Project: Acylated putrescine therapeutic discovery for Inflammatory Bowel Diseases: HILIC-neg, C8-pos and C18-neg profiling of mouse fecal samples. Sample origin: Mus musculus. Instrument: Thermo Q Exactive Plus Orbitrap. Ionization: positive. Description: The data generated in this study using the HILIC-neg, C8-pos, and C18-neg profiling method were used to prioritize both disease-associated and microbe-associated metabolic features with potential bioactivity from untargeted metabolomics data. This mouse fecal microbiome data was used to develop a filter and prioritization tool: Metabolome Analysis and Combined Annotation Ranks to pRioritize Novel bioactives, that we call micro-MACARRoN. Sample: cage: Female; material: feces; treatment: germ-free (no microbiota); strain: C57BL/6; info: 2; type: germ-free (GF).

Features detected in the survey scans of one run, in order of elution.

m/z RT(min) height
712.199 7.90 7.1e5
666.487 7.90 4.2e5
538.407 7.90 4.0e5
671.560 7.90 3.7e5
711.196 7.90 1.8e6
559.471 7.90 6.0e5
701.559 7.90 4.0e5
554.514 7.90 3.8e5
789.579 7.91 1.2e6
1083.715 7.91 8.0e5
803.920 7.91 6.7e5
701.607 7.91 5.4e5
721.585 7.91 1.1e6
607.950 7.91 7.0e5
666.236 7.91 4.7e5
433.395 7.91 4.0e5
453.369 7.92 1.3e6
528.462 7.92 9.4e5
437.375 7.92 8.0e5
804.588 7.92 6.0e5
705.854 7.92 3.0e5
1058.279 7.92 3.5e5
789.244 7.92 9.0e5
578.479 7.92 4.3e5
676.169 7.92 3.2e5
445.367 7.93 1.9e6
698.556 7.93 1.5e6
395.367 7.93 9.7e5
425.378 7.93 8.3e5
481.382 7.93 8.3e5
452.362 7.93 6.7e5
602.512 7.93 6.3e5
279.232 7.93 4.6e5
596.944 7.93 7.0e5
339.289 7.93 5.0e5
1036.265 7.93 4.5e5
665.985 7.93 4.0e5
597.194 7.93 3.5e5
748.592 7.93 3.3e5
536.504 7.93 3.2e5
655.731 7.94 3.7e5
596.693 7.95 1.0e6
585.937 7.95 7.3e5
655.480 7.95 4.5e5
527.401 7.95 3.1e5
628.551 7.95 1.0e6
697.523 7.95 8.1e5
734.629 7.95 8.1e5
596.442 7.95 6.8e5
485.289 7.95 4.6e5
760.562 7.96 1.2e6
585.686 7.96 1.1e6
774.569 7.96 1.1e6
442.405 7.96 3.0e5
644.223 7.96 6.8e5
699.592 7.96 6.7e5
599.503 7.96 6.1e5
527.150 7.96 3.6e5
585.435 7.96 8.8e5
574.931 7.96 6.8e5
655.229 7.96 6.5e5
643.972 7.96 6.2e5
775.572 7.96 6.0e5
760.897 7.96 5.9e5
654.978 7.96 5.7e5
683.182 7.96 4.3e5
1035.764 7.96 4.2e5
681.579 7.96 3.2e5
760.228 7.97 1.8e6
633.506 7.97 3.3e5
633.216 7.97 9.0e5
745.218 7.98 1.4e6
682.848 7.98 1.1e6
574.680 7.98 8.7e5
837.942 7.98 4.4e5
411.362 7.98 1.3e6
745.887 7.98 1.1e6
719.569 7.98 7.4e5
1013.751 7.98 6.8e5
574.429 7.98 6.7e5
636.496 7.98 5.2e5
853.287 7.98 4.2e5
564.175 7.98 3.9e5
700.595 7.98 3.3e5
759.894 7.99 1.3e6
560.504 7.99 8.8e5
689.559 7.99 7.3e5
876.559 7.99 6.3e5
633.467 7.99 6.0e5
542.493 7.99 3.1e5
526.899 7.99 3.1e5
633.718 7.99 3.6e5
475.378 7.99 3.0e5
745.553 8.00 1.8e6
563.423 8.00 6.9e5
632.966 8.00 7.2e5
838.611 8.00 3.8e5
582.486 8.01 5.6e5
516.143 8.01 3.2e5
622.210 8.01 7.9e5
808.926 8.02 8.0e5
621.959 8.02 7.3e5
563.673 8.02 9.2e5
742.538 8.02 9.1e5
361.327 8.03 8.6e5
278.245 8.03 4.1e5
680.746 8.03 3.1e5
552.667 8.04 8.2e5
823.267 8.04 5.4e5
669.489 8.04 3.3e5
730.877 8.04 1.8e6
611.203 8.04 9.9e5
622.461 8.04 6.6e5
809.261 8.04 6.5e5
808.592 8.04 6.1e5
665.655 8.04 4.9e5
610.953 8.04 6.9e5
552.414 8.05 6.3e5
237.075 8.06 9.8e5
669.740 8.06 4.3e5
793.916 8.07 8.0e5
599.946 8.07 7.2e5
552.918 8.07 5.5e5
541.409 8.07 4.9e5
600.698 8.07 4.1e5
658.483 8.07 3.2e5
559.433 8.07 1.4e6
631.490 8.08 3.7e5
715.867 8.08 1.7e6
578.512 8.08 1.4e6
541.660 8.08 5.8e5
541.911 8.08 4.8e5
449.375 8.08 1.2e6
554.478 8.08 1.1e6
794.251 8.08 1.0e6
600.197 8.08 9.9e5
1042.772 8.08 5.5e5
530.403 8.08 5.2e5
669.991 8.08 4.7e5
238.067 8.08 4.4e5
589.692 8.08 3.5e5
680.997 8.08 3.1e5
589.190 8.09 1.0e6
588.939 8.09 8.4e5
306.276 8.09 7.2e5
530.654 8.09 6.7e5
458.435 8.09 6.1e5
780.244 8.09 4.8e5
1064.785 8.09 3.3e5
556.530 8.10 1.8e6
779.241 8.10 1.0e6
444.420 8.10 1.8e6
427.393 8.10 1.6e6
668.618 8.10 1.4e6
658.733 8.10 5.8e5
555.481 8.10 4.2e5
647.977 8.11 5.9e5
658.984 8.11 5.2e5
794.920 8.11 3.9e5
409.383 8.11 1.5e6
702.531 8.11 4.1e5
722.553 8.11 3.7e5
648.228 8.11 3.5e5
578.685 8.11 3.0e5
638.608 8.12 4.8e5
1043.775 8.12 4.4e5
530.905 8.12 4.2e5
700.571 8.12 4.1e5
765.234 8.12 1.2e6
433.404 8.12 6.8e5
765.569 8.12 6.0e5
647.476 8.12 5.2e5
734.629 8.12 3.4e5
857.290 8.12 3.1e5
589.441 8.12 8.0e5
577.933 8.12 7.2e5
764.566 8.13 1.2e6
843.283 8.13 4.4e5
647.727 8.13 6.9e5
604.493 8.13 4.6e5
412.415 8.13 4.0e5
828.942 8.13 3.5e5
578.184 8.14 8.8e5
636.971 8.14 7.0e5
554.513 8.14 4.3e5
455.409 8.14 4.0e5
524.504 8.14 3.7e5
592.493 8.14 3.6e5
474.452 8.14 3.3e5
479.407 8.14 3.1e5
842.614 8.14 3.7e5
636.720 8.15 8.0e5
560.504 8.16 1.6e6
749.890 8.16 1.4e6
625.714 8.16 1.1e6
625.964 8.16 7.2e5
536.504 8.16 6.6e5
432.420 8.16 5.1e5
842.949 8.16 4.9e5
437.375 8.16 1.9e6
540.535 8.16 8.7e5
567.177 8.16 8.3e5
566.926 8.16 6.9e5
582.486 8.16 3.3e5
835.533 8.17 1.1e6
813.264 8.17 6.6e5
438.378 8.17 6.5e5
625.463 8.17 6.3e5
857.515 8.17 6.1e5
827.939 8.17 5.9e5
673.244 8.17 5.2e5
626.215 8.17 4.5e5
684.501 8.17 3.0e5
735.215 8.18 1.7e6
735.883 8.18 1.3e6
614.707 8.18 9.4e5
556.171 8.18 7.5e5
814.266 8.18 3.6e5
555.920 8.18 6.1e5
614.456 8.19 7.8e5
736.552 8.19 3.2e5
615.209 8.19 3.6e5
684.250 8.19 3.4e5
813.932 8.20 6.4e5
614.958 8.20 6.8e5
762.609 8.20 6.6e5
718.538 8.20 5.8e5
799.591 8.20 4.6e5
735.549 8.20 1.7e6
490.426 8.20 8.4e5
798.588 8.20 7.4e5
661.986 8.20 3.9e5
562.520 8.21 7.7e5
657.506 8.21 3.9e5
556.672 8.21 3.1e5
604.202 8.21 3.8e5
556.422 8.22 5.6e5
536.166 8.22 6.8e5
584.501 8.23 9.8e5
603.450 8.23 7.3e5
662.237 8.23 5.2e5
672.993 8.23 3.0e5
799.257 8.23 7.9e5
650.980 8.23 5.2e5
662.488 8.23 4.1e5
370.387 8.23 3.4e5
545.164 8.24 9.7e5
592.694 8.24 9.3e5
876.971 8.24 3.0e5
725.555 8.24 1.1e6
780.553 8.24 6.8e5
784.916 8.24 5.5e5
1071.793 8.24 4.3e5
485.290 8.24 4.1e5
580.494 8.25 1.1e6
783.913 8.25 1.0e6
592.443 8.25 7.2e5
651.231 8.25 6.9e5
862.296 8.25 4.3e5
585.449 8.25 1.5e6
603.701 8.25 1.0e6
544.913 8.25 7.6e5
604.494 8.25 3.5e5
862.631 8.25 3.3e5
535.433 8.26 6.1e5
547.400 8.27 1.4e6
744.554 8.27 8.5e5
651.482 8.27 5.6e5
609.449 8.27 4.7e5
702.588 8.27 3.7e5
582.546 8.27 3.6e5
604.528 8.27 3.5e5
630.509 8.27 1.4e6
769.238 8.27 1.1e6
569.381 8.27 7.7e5
530.478 8.27 3.9e5
724.570 8.28 9.0e5
592.945 8.28 6.9e5
847.955 8.28 3.6e5
847.286 8.28 3.6e5
581.939 8.28 6.0e5
832.945 8.29 6.4e5
640.475 8.29 6.2e5
770.241 8.29 5.0e5
629.218 8.29 8.9e5
640.224 8.29 7.6e5
769.572 8.29 1.5e6
934.646 8.29 9.7e5
581.688 8.29 8.8e5
687.754 8.29 3.9e5
451.412 8.29 3.9e5
939.601 8.30 1.9e6
769.907 8.30 9.8e5
639.973 8.30 5.3e5
688.005 8.30 3.1e5
570.681 8.31 7.9e5
570.932 8.31 6.1e5
581.436 8.31 1.3e6
369.384 8.31 1.2e6
755.231 8.31 1.0e6
550.417 8.31 7.8e5
628.967 8.31 6.3e5
847.621 8.31 5.3e5
833.280 8.31 5.2e5
536.504 8.31 4.6e5
818.938 8.31 3.4e5
754.897 8.32 1.6e6
551.424 8.32 7.4e5
832.611 8.32 4.5e5
512.446 8.32 4.5e5
618.713 8.33 4.2e5
629.719 8.33 3.4e5
740.890 8.33 8.4e5
740.521 8.33 6.7e5
617.960 8.33 6.4e5
817.935 8.34 6.5e5
560.176 8.34 3.2e5
618.211 8.34 9.7e5
806.568 8.34 9.5e5
570.430 8.34 6.3e5
676.748 8.34 4.3e5
872.539 8.34 4.1e5
618.462 8.35 6.5e5
559.674 8.35 1.1e6
571.183 8.35 3.2e5
559.424 8.36 8.5e5
741.224 8.36 3.8e5
676.497 8.36 3.2e5
755.566 8.36 6.2e5
807.572 8.36 4.8e5
803.594 8.37 8.6e5
804.263 8.37 3.8e5
606.954 8.37 6.7e5
556.472 8.37 3.0e5
754.562 8.37 1.5e6
665.490 8.37 4.3e5
564.535 8.37 4.1e5
576.475 8.37 3.1e5
520.509 8.38 1.2e6
781.572 8.38 1.0e6
607.204 8.38 9.2e5
559.925 8.38 7.5e5
723.519 8.38 7.3e5
665.741 8.38 5.8e5
586.518 8.38 5.4e5
552.430 8.38 3.6e5
734.629 8.38 3.6e5
654.735 8.38 6.5e5
789.253 8.39 8.6e5
803.929 8.40 6.8e5
502.316 8.40 4.5e5
803.260 8.40 7.0e5
655.236 8.40 3.1e5
801.548 8.41 1.4e6
584.501 8.41 1.4e6
493.421 8.41 5.1e5
488.467 8.41 3.5e5
607.390 8.41 8.0e5
654.986 8.41 5.4e5
596.699 8.41 3.9e5
561.448 8.41 1.9e6
556.493 8.41 1.4e6
595.947 8.41 7.9e5
727.572 8.41 4.8e5
624.417 8.41 3.3e5
583.451 8.41 3.0e5
279.232 8.42 9.8e5
620.524 8.42 3.4e5
654.483 8.42 5.3e5
851.959 8.42 5.1e5
796.592 8.42 4.8e5
866.968 8.42 4.2e5
788.919 8.43 1.1e6
643.728 8.43 8.9e5
643.979 8.43 7.1e5
789.588 8.43 4.9e5
627.439 8.43 4.9e5
773.909 8.43 1.2e6
632.470 8.43 7.3e5
770.568 8.43 3.9e5
960.662 8.43 3.6e5
721.557 8.43 3.4e5
584.940 8.44 7.7e5
965.616 8.44 5.6e5
288.922 8.44 4.6e5
866.633 8.44 4.5e5
702.265 8.44 3.0e5
573.933 8.44 1.2e6
596.198 8.44 1.1e6
643.476 8.44 6.9e5
572.503 8.44 6.5e5
852.626 8.44 4.7e5
546.488 8.45 1.1e6
585.192 8.45 1.1e6
788.585 8.45 9.3e5
810.732 8.45 8.7e5
720.554 8.45 8.5e5
518.456 8.45 8.1e5
632.972 8.45 7.6e5
967.772 8.45 7.4e5
